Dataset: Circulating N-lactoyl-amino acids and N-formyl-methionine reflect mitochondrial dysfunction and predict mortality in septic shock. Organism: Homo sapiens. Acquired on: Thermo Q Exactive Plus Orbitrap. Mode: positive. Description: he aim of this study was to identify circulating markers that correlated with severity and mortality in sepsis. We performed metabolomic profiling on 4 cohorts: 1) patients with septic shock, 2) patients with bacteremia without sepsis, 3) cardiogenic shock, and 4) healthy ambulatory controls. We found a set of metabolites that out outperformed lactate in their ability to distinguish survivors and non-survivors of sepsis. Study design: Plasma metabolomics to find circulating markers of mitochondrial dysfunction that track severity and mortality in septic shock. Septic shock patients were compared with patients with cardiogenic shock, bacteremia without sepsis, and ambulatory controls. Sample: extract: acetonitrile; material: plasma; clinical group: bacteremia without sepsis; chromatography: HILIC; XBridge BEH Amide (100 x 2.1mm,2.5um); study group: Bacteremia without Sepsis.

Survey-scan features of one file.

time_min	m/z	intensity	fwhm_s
4.75	427.023	3.3e5	6
4.75	375.139	3.1e5	8
4.75	433.032	2.3e5	8
4.75	126.066	1.5e5	9
4.75	402.077	1.2e5	6
4.75	207.059	9.3e4	9
4.75	306.030	9.1e4	9
4.75	616.070	5.3e4	5
4.77	380.095	8.3e5	6
4.77	95.049	7.4e5	7
4.77	307.026	3.9e5	7
4.77	539.187	2.8e5	5
4.77	226.045	2.4e5	7
4.77	799.109	2.4e5	6
4.77	396.069	1.7e5	6
4.77	351.062	1.0e5	7
4.77	103.054	1.0e5	7
4.77	206.028	7.7e4	5
4.77	93.022	3.7e4	5
4.79	204.063	4.7e5	6
4.79	348.068	4.5e5	8
4.79	118.065	3.4e5	7
4.79	121.065	2.9e5	6
4.79	183.078	2.6e5	7
4.79	104.689	1.6e5	11
4.79	286.128	1.6e5	6
4.79	103.531	1.5e5	6
4.79	107.049	1.4e5	7
4.79	137.060	1.1e5	5
4.79	495.075	1.0e5	7
4.79	197.053	1.0e5	5
4.79	115.050	6.7e4	14
4.79	413.083	5.6e4	5
4.79	323.000	5.1e4	5
4.79	279.158	4.7e4	9
4.81	391.101	9.9e5	6
4.81	407.075	3.0e5	5
4.81	390.105	2.6e5	6
4.81	349.073	2.4e5	8
4.81	408.073	2.2e5	6
4.81	388.040	2.0e5	6
4.81	555.105	1.7e5	5
4.81	245.948	1.5e5	5
4.81	101.071	1.0e5	41
4.81	295.151	7.7e4	8
4.81	477.213	7.0e4	8
4.81	104.036	6.8e4	6
4.81	205.097	6.8e4	9
4.81	158.064	6.2e4	7
4.81	104.136	5.5e4	8
4.81	760.585	5.1e4	11
4.81	187.127	4.2e4	12
4.81	89.035	4.1e4	6
4.83	721.144	7.8e5	5
4.83	699.162	7.5e5	4
4.83	196.108	6.4e5	5
4.83	246.108	5.3e5	6
4.83	201.984	4.3e5	6
4.83	88.076	3.5e5	12
4.83	463.138	3.3e5	5
4.83	160.037	3.1e5	5
4.83	373.160	3.1e5	5
4.83	387.150	3.0e5	5
4.83	319.107	2.5e5	11
4.83	180.088	2.1e5	6
4.83	139.052	1.7e5	6
4.83	459.197	1.2e5	6
4.83	187.108	1.2e5	5
4.83	103.050	8.3e4	12
4.83	144.009	8.1e4	9
4.83	134.060	8.0e4	8
4.83	320.197	7.9e4	6
4.83	223.966	7.8e4	9
4.83	159.970	7.4e4	18
4.83	194.102	7.0e4	8
4.83	501.199	5.0e4	13
4.85	485.163	1.1e6	6
4.85	110.060	1.1e6	6
4.85	497.081	7.5e5	4
4.85	677.180	6.7e5	5
4.85	103.087	6.5e5	7
4.85	188.103	6.0e5	6
4.85	136.043	5.0e5	7
4.85	129.066	4.7e5	9
4.85	147.076	3.4e5	7
4.85	141.066	3.4e5	5
4.85	169.058	2.8e5	6
4.85	175.071	2.3e5	5
4.85	159.113	2.1e5	7
4.85	134.118	1.4e5	27
4.85	146.980	1.0e5	8
4.85	519.063	9.2e4	7
4.85	98.071	8.6e4	41
4.85	275.054	8.5e4	6
4.85	118.173	6.9e4	7
4.85	275.081	6.7e4	7
4.85	163.060	6.6e4	9
4.85	262.085	6.2e4	5
4.85	76.039	5.9e4	13
4.85	758.569	5.9e4	12
